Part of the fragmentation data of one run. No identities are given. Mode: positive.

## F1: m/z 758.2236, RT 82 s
# mass/charge	norm. int.
73.0476	40
91.0581	65
149.0451	28
167.0556	55
184.0739	14
225.0436	29
239.0952	24
285.0115	13
299.0618	100
300.0638	12
355.0706	25
359.0290	33
429.0911	14
503.1104	25

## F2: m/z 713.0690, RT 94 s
# mass/charge	norm. int.
71.0378	24
88.0642	23
91.9274	9
91.9328	9
177.0437	100
179.0410	99
181.0382	24
283.0504	31
285.0475	85
287.0443	54
338.0499	71
340.0478	50
391.0526	8
393.0502	10

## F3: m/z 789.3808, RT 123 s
# mass/charge	norm. int.
59.0612	2
91.9284	5
375.1791	11
437.1944	100
438.1970	16

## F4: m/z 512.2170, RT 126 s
# mass/charge	norm. int.
83.0498	37
113.0003	10
127.0158	4
165.0313	14
181.0262	10
189.0315	13
195.0420	100
196.0455	5
245.0938	5
313.1201	6
369.1828	5
439.1287	26
495.1915	86
496.1950	17

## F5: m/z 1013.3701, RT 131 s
# mass/charge	norm. int.
91.9326	4
127.0157	2
219.0390	2
487.1629	38
488.1636	3
517.1740	100
518.1777	29
519.1890	28
527.5499	2
549.1999	63
550.2057	11
936.5221	3

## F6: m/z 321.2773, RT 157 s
# mass/charge	norm. int.
139.0725	3
209.1308	2
209.1514	100
209.1721	2
210.1533	7
321.2763	64

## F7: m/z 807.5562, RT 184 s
# mass/charge	norm. int.
59.0613	100
91.9319	14
102.1288	3
104.1076	3
265.8216	3
807.5543	13

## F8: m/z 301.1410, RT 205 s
# mass/charge	norm. int.
91.9309	7
93.0896	1
100.0762	3
102.0918	7
106.0663	9
164.9204	2
301.1422	100

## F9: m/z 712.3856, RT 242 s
# mass/charge	norm. int.
59.0613	100
91.9313	20
104.1077	3
327.1057	2
350.1828	2
499.0750	2
712.3860	16

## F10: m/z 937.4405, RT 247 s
# mass/charge	norm. int.
91.9323	14
124.9792	2
301.1420	84
301.1680	2
302.1448	9
452.1037	2
638.3699	2
659.2891	100
660.2883	18
782.9210	2

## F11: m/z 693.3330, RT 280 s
# mass/charge	norm. int.
59.0613	100
73.0292	4
75.0764	3
91.9289	17
91.9341	6
189.0311	6
444.1197	5
534.7991	5
693.3276	89

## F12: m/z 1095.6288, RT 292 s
# mass/charge	norm. int.
91.9317	5
427.3038	100
428.3078	13
691.3147	44
692.3156	13

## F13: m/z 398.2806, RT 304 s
# mass/charge	norm. int.
59.0613	22
60.0582	2
63.9967	2
74.0608	3
84.0817	3
91.9297	12
93.0701	2
264.8375	3
348.2860	3
362.3035	100
363.3080	23
398.2820	25

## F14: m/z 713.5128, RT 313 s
# mass/charge	norm. int.
59.0614	9
163.0148	1
301.2122	18
302.2172	2
315.2286	2
400.2504	2
401.2458	11
402.2512	2
435.2898	7
436.2957	1
457.2739	1
475.2845	3
653.2869	3
713.5134	100

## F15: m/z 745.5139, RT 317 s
# mass/charge	norm. int.
59.0613	26
89.0602	4
131.0024	4
149.0126	5
295.1940	17
313.2057	100
314.2089	11
331.2160	51
332.2189	5
369.2311	7
387.2437	12
415.2375	46
416.2400	5
699.5081	7

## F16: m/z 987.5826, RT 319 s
# mass/charge	norm. int.
86.0971	6
91.9311	11
124.9993	5
184.0741	32
561.3229	5
849.4598	6
874.4382	6
885.5145	8
912.4988	7
913.5068	100
914.5148	57
931.5082	9
970.5493	5
987.5877	41

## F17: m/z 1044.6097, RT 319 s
# mass/charge	norm. int.
81.0192	19
86.0970	24
91.9312	31
125.0001	10
184.0739	83
221.1755	29
250.1781	41
266.1731	19
408.3088	10
659.2849	30
713.5135	100
714.5194	46
1008.5233	8
1044.6005	29

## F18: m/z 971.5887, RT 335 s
# mass/charge	norm. int.
86.0971	6
107.9565	5
125.0004	3
184.0739	26
219.1755	3
259.1701	2
301.1796	3
369.2035	6
385.1984	5
443.2432	4
529.2784	7
693.3977	7
719.4133	3
971.5877	100

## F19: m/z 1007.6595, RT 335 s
# mass/charge	norm. int.
86.0974	31
91.9311	33
125.0004	17
184.0739	100
185.0768	7
242.9520	3
357.8026	4
490.5593	3
493.3335	4
551.6247	4
714.5303	5

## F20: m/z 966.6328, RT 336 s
# mass/charge	norm. int.
184.0736	4
188.0837	4
203.1070	22
204.1105	2
259.1696	100
260.1732	12

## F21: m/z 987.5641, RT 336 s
# mass/charge	norm. int.
86.0973	8
91.9313	2
92.0798	1
109.8423	1
125.0000	2
184.0738	26
954.5887	2
965.9685	2
987.5627	100

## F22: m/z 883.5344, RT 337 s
# mass/charge	norm. int.
79.0963	3
86.0970	16
91.9285	17
151.9152	3
163.1115	5
169.9543	3
184.0737	52
219.1750	26
248.9328	3
631.4905	12
632.4971	6
814.5539	4
815.5605	5
883.5333	100

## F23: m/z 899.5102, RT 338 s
# mass/charge	norm. int.
86.0970	9
91.9287	9
99.9407	2
99.9470	3
125.0005	2
184.0740	45
200.0551	2
300.3184	2
325.2103	4
546.6954	3
899.5084	100

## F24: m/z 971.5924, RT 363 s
# mass/charge	norm. int.
86.0971	28
91.9285	12
125.0001	6
184.0737	100
200.9255	5
219.1746	10
741.1694	6
858.4348	10
869.5155	8
896.4949	7
897.5145	64
898.5142	20
929.1315	6
971.5823	17

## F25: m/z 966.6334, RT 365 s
# mass/charge	norm. int.
86.0970	8
91.9289	8
91.9339	9
163.0392	69
163.1119	12
184.0736	39
203.1078	9
219.1022	95
219.1745	24
220.1049	9
259.1698	100
260.1714	10
350.2726	7
745.4019	8

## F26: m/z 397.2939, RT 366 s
# mass/charge	norm. int.
59.0613	72
60.0644	9
60.0816	3
88.1126	2
91.9280	5
91.9340	3
338.0509	2
397.2929	100

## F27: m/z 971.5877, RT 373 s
# mass/charge	norm. int.
86.0970	15
91.9317	5
104.8845	3
125.0003	7
130.8401	3
184.0738	100
219.1753	5
369.2064	4
700.3458	4
763.5909	4
897.5052	5
938.5779	17
939.5922	5
971.5768	62

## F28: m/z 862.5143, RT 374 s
# mass/charge	norm. int.
60.0816	3
86.0972	18
91.9281	10
91.9343	7
115.1085	2
125.0002	12
184.0739	100
185.0774	3
609.8381	2
862.5084	12

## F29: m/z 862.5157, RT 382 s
# mass/charge	norm. int.
60.0816	4
86.0972	21
91.9286	3
125.0006	10
184.0739	100
862.5125	10

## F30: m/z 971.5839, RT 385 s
# mass/charge	norm. int.
86.0974	24
91.9273	14
91.9338	16
125.0001	13
143.0237	4
184.0737	100
185.0753	4
219.1753	5
897.5026	16
939.6036	4

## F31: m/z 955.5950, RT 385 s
# mass/charge	norm. int.
86.0972	15
91.9316	13
125.0006	11
184.0738	58
185.0769	2
219.1755	8
229.1178	2
368.3102	2
369.2057	3
443.2484	2
677.3975	3
678.4052	4
703.4208	3
955.5914	100

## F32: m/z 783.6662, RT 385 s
# mass/charge	norm. int.
59.0613	100
91.9331	24
184.0738	36
748.9826	3
762.4351	4
768.5480	3

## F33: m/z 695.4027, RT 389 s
# mass/charge	norm. int.
56.0168	3
59.0613	100
61.0418	3
91.9291	5
103.9236	4
127.0389	3
277.1018	4
342.8398	4
408.8009	4
568.5544	4
628.2106	4
695.3926	50

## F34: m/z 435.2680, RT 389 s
# mass/charge	norm. int.
59.0613	22
71.0862	3
138.0008	71
138.9846	66
149.0233	5
156.0113	90
162.0004	16
178.0271	6
179.0271	50
180.0115	54
197.0379	100
377.2144	19
391.3419	4
435.2663	27

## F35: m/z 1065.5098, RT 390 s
# mass/charge	norm. int.
86.0971	2
132.9053	100
184.0740	10
1065.5083	14

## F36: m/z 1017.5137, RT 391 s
# mass/charge	norm. int.
84.9120	100
86.0970	9
91.9316	7
184.0737	28
1017.5165	26

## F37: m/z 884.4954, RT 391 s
# mass/charge	norm. int.
71.0735	7
86.0972	57
91.9301	26
95.0859	4
118.1058	4
146.9823	45
184.0739	65
326.7520	4
498.1353	4
611.4684	13
629.4763	100
630.4789	21
825.4196	15
884.4938	55

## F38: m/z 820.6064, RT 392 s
# mass/charge	norm. int.
59.0611	4
60.0816	3
86.0972	19
125.0000	10
184.0738	100
185.0771	3
784.5836	3
802.5963	7
803.5968	3

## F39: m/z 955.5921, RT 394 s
# mass/charge	norm. int.
86.0971	8
125.0003	4
184.0738	35
219.1745	11
259.1706	3
301.1783	5
369.2042	8
427.2490	2
443.2409	3
473.2534	2
677.4055	6
678.4108	2
703.4164	3
955.5936	100

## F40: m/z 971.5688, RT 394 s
# mass/charge	norm. int.
86.0972	24
104.1080	3
125.0001	11
184.0738	100
185.0771	6
897.5132	5
938.5939	4
971.5667	70

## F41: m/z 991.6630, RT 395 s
# mass/charge	norm. int.
86.0972	28
125.0001	14
146.9819	3
184.0739	100
185.0766	3
259.1689	2
699.5153	21
700.5221	5
953.5589	3
954.5690	7

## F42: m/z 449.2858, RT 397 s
# mass/charge	norm. int.
57.0706	3
59.0613	23
71.0866	4
85.1019	3
90.9774	74
91.9299	4
129.0546	2
149.0236	17
150.0272	8
167.0339	2
381.2983	100
382.3013	19
403.2802	2

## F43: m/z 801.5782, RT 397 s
# mass/charge	norm. int.
131.0020	4
323.2256	27
324.2286	3
341.2370	100
342.2401	10
359.2475	34
360.2509	4
397.2629	8
415.2733	7
443.2686	42
444.2714	6
663.5239	5
681.5338	3
755.5715	5

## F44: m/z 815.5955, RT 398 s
# mass/charge	norm. int.
86.0970	5
91.9301	6
184.0737	11
323.2253	28
341.2371	100
342.2405	13
359.2475	34
397.2628	6
415.2748	8
457.2849	63
458.2882	8
631.4902	7
632.4970	6
663.5224	5

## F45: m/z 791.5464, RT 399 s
# mass/charge	norm. int.
149.0126	4
184.0737	21
323.2259	24
341.2369	100
342.2411	12
359.2476	31
360.2495	4
397.2630	8
415.2735	12
433.2386	8
663.5239	8
681.5333	7
755.5722	8
756.5682	4

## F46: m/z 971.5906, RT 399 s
# mass/charge	norm. int.
86.0972	25
125.0001	10
184.0739	100
185.0767	8
219.1754	8
369.2044	7
613.4113	3
858.4454	7
859.4564	3
897.5161	22
898.5103	11
915.5187	8
938.5809	7
971.5825	67

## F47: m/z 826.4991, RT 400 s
# mass/charge	norm. int.
62.9825	8
86.0970	8
88.9982	30
91.9293	18
154.0911	4
184.0739	38
329.2433	93
330.2481	8
432.1902	26
450.2026	7
476.2172	15
500.2265	5
753.4679	7
826.5016	100

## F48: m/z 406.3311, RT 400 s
# mass/charge	norm. int.
81.0531	3
99.0635	11
364.3232	3
365.3245	100
366.3282	18
406.3282	4

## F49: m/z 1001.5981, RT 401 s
# mass/charge	norm. int.
184.0739	7
203.1071	5
259.1695	22
260.1731	5
381.2985	3
643.2935	100
644.2966	18

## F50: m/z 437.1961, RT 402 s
# mass/charge	norm. int.
63.9724	2
89.0602	2
118.0868	3
307.7791	2
327.2276	3
430.2851	2
437.1927	100

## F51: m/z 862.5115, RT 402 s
# mass/charge	norm. int.
60.0816	3
86.0973	22
91.9272	3
91.9337	8
125.0007	11
184.0739	100
185.0773	2
643.4911	6
862.5141	16

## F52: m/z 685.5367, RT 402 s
# mass/charge	norm. int.
91.0581	3
327.2275	36
328.2310	5
643.2936	56
644.2970	100
645.2997	22

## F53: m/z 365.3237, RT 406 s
# mass/charge	norm. int.
52.8964	1
56.0602	1
81.0529	2
88.1126	10
91.9292	4
99.0637	14
365.3246	100

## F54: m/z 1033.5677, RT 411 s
# mass/charge	norm. int.
86.0970	9
91.9307	16
125.0001	7
184.0739	42
240.2293	2
275.8907	2
301.1423	4
413.2672	82
414.2715	12
643.2937	100
644.2952	18
867.8674	2

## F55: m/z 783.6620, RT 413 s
# mass/charge	norm. int.
59.0613	100
72.9864	3
85.9853	3
86.0972	4
91.9281	4
91.9333	15
124.9998	5
184.0737	47
189.1403	3
286.9108	3
367.1922	4
393.2982	4
437.4039	4
463.5102	3

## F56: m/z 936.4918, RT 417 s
# mass/charge	norm. int.
71.0739	2
86.0972	22
91.9309	10
125.0005	14
184.0739	100
185.0787	2
198.0902	2
607.5709	2
900.5051	3
936.4887	18

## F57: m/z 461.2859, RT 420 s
# mass/charge	norm. int.
59.0613	100
81.0707	3
89.0606	4
91.9301	23
138.0008	12
138.9847	13
140.9818	3
149.0239	5
156.0116	20
179.0275	5
180.0113	5
197.0379	11
344.1067	3
403.2275	5

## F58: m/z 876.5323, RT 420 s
# mass/charge	norm. int.
61.9039	2
84.0755	3
86.0972	18
88.0268	2
91.9309	4
125.0002	13
138.9205	2
184.0739	100
351.7674	2
531.8845	3
592.3261	3
604.7260	3
876.5256	12

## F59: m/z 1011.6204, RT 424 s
# mass/charge	norm. int.
86.0969	8
91.9279	3
91.9329	6
147.8343	3
184.0743	23
203.1441	2
219.1742	39
220.1782	3
318.0878	3
331.1741	3
638.4056	3
917.2748	2
930.7859	3
1011.6182	100

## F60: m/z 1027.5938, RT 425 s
# mass/charge	norm. int.
86.0971	23
91.9285	14
125.0002	8
184.0739	90
285.2216	4
314.7409	4
345.9020	5
440.6823	4
464.9255	4
471.1904	5
669.1843	4
849.5844	5
956.4982	5
1027.5929	100

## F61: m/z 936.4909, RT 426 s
# mass/charge	norm. int.
71.0739	2
86.0972	26
91.9284	6
125.0002	12
184.0739	100
185.0770	3
198.0903	3
318.8511	3
327.3724	2
514.3354	2
591.1387	2
900.5072	4
922.8431	3
936.4849	20

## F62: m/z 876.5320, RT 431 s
# mass/charge	norm. int.
86.0972	16
91.9326	7
125.0000	8
184.0739	100
185.0764	3
876.5285	14

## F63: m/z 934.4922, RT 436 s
# mass/charge	norm. int.
86.0973	26
86.8842	3
125.0004	6
184.0739	100
234.7444	3
269.1241	3
540.0610	4
542.5994	3
744.4879	4
836.3991	3
934.4930	23

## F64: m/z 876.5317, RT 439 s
# mass/charge	norm. int.
86.0971	18
124.9999	10
184.0737	100
336.8557	2
353.1967	2
575.6846	2
876.5242	10

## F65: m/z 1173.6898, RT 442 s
# mass/charge	norm. int.
91.9299	16
184.0746	4
219.1751	8
265.0176	2
292.1350	2
605.8190	2
632.9871	2
699.6014	2
867.4910	3
895.4668	3
1032.6962	3
1145.6888	12
1146.6930	3
1173.6888	100

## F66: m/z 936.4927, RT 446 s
# mass/charge	norm. int.
86.0971	30
91.9301	10
125.0004	17
184.0739	100
185.0776	4
425.8391	2
429.2812	2
936.4978	22

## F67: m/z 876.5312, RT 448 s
# mass/charge	norm. int.
86.0972	18
125.0002	11
184.0738	100
185.0772	3
876.5311	13

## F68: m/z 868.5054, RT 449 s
# mass/charge	norm. int.
86.0973	30
91.9282	7
91.9335	13
125.0001	8
184.0741	100
343.9191	4
487.9720	4
868.5034	14

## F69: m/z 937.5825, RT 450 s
# mass/charge	norm. int.
71.0739	2
86.0973	27
91.9286	14
91.9348	5
125.0000	8
184.0739	100
185.0778	3
203.1064	2
219.1748	9
259.1693	12
937.5860	46

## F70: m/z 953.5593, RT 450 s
# mass/charge	norm. int.
86.0971	12
91.9301	15
98.8685	4
125.0005	7
126.9874	5
184.0740	100
501.1145	6
839.8065	6
953.5590	72

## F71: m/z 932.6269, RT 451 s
# mass/charge	norm. int.
86.0971	2
91.9292	7
184.0742	11
203.1069	14
259.1697	100
260.1733	8

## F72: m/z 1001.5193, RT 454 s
# mass/charge	norm. int.
84.9120	100
86.0971	7
91.9326	4
125.0001	4
184.0739	26
1001.5147	24

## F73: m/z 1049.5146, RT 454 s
# mass/charge	norm. int.
86.0972	3
91.9327	3
132.9054	100
184.0738	11
1049.5142	17

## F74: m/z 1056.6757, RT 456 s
# mass/charge	norm. int.
74.0973	11
86.0970	2
91.9329	2
140.0685	100
141.0717	2
184.0740	13

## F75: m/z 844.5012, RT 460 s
# mass/charge	norm. int.
59.0611	5
86.0970	27
91.9279	10
91.9339	9
125.0003	8
178.2263	4
184.0739	100
186.1386	4
458.6513	5
730.1241	5
844.5002	16

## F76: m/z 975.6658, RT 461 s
# mass/charge	norm. int.
86.0971	22
91.9318	4
125.0001	14
184.0739	100
191.8167	4
431.9276	3
975.6666	4

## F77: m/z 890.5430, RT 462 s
# mass/charge	norm. int.
86.0971	27
91.9302	19
91.9355	3
125.0004	7
172.1460	3
184.0736	100
259.9646	3
348.8201	3
434.2602	4
438.5151	3
462.3748	3
708.4653	4
782.0989	4
890.5412	7

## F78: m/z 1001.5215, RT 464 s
# mass/charge	norm. int.
84.9120	100
86.0971	20
91.9322	17
114.1371	2
125.0001	11
184.0739	64
371.4235	2
558.0908	3
937.7988	3
1001.5172	28

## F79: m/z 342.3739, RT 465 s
# mass/charge	norm. int.
58.0661	18
91.9287	3
301.1418	100
302.1455	20
324.3636	4
342.3734	30

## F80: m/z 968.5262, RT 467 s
# mass/charge	norm. int.
86.0971	25
91.9297	2
108.0079	2
124.9919	3
125.0004	12
184.0736	100
185.0765	4

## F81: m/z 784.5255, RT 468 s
# mass/charge	norm. int.
59.0612	5
86.0972	21
91.9274	5
91.9329	11
96.0770	2
125.0002	12
132.9401	2
138.9726	2
184.0738	100
185.0773	3
351.2484	2
551.7031	3
674.8566	2
784.5208	10

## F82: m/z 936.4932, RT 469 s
# mass/charge	norm. int.
86.0973	27
91.9299	13
102.8491	2
104.1075	3
125.0004	11
174.1400	2
184.0738	100
185.0776	3
198.0869	2
286.0430	2
428.8705	2
707.5158	2
862.1692	2
936.4893	18

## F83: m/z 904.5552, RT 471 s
# mass/charge	norm. int.
86.0971	17
125.0002	13
184.0739	100
185.0776	3
695.5905	2
865.9496	2
904.5565	9

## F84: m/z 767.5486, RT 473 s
# mass/charge	norm. int.
59.0612	3
60.0815	3
86.0972	16
91.9299	12
91.9356	3
125.0001	8
184.0738	100

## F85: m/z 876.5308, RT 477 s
# mass/charge	norm. int.
86.0972	16
125.0002	10
184.0738	100
185.0768	3
876.5307	14

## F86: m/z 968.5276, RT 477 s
# mass/charge	norm. int.
86.0972	27
91.9300	8
125.0003	14
184.0739	100
185.0768	7
546.8931	2
932.5295	2
968.5226	14

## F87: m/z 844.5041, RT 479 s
# mass/charge	norm. int.
60.0816	3
86.0972	23
91.9271	4
91.9334	14
125.0000	14
183.1456	2
184.0738	100
280.0322	2
406.8892	3
607.2440	3
740.7065	2
844.5016	11

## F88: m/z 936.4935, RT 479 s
# mass/charge	norm. int.
73.0292	3
86.0971	19
91.9280	11
91.9342	11
117.0159	2
125.0002	13
184.0738	100
185.0783	3
187.8586	3
254.0208	3
386.7150	3
706.1627	3
936.4963	22

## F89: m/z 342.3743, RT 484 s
# mass/charge	norm. int.
58.0661	12
301.1417	100
302.1454	21
342.3735	18

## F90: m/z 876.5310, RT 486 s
# mass/charge	norm. int.
86.0972	18
125.0001	9
184.0738	100
185.0768	2
876.5308	15

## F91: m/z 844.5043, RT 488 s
# mass/charge	norm. int.
60.0815	4
86.0972	22
91.9270	4
91.9334	12
125.0000	9
184.0738	100
185.0775	3
594.6136	2
645.7787	2

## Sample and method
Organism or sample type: Homo sapiens
Instrument: Q-Exactive
Preparation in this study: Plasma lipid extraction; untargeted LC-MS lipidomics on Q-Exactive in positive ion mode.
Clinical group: early-stage lung cancer
Method: positive mode LC-MS, Q-Exactive
Material: plasma
Dataset: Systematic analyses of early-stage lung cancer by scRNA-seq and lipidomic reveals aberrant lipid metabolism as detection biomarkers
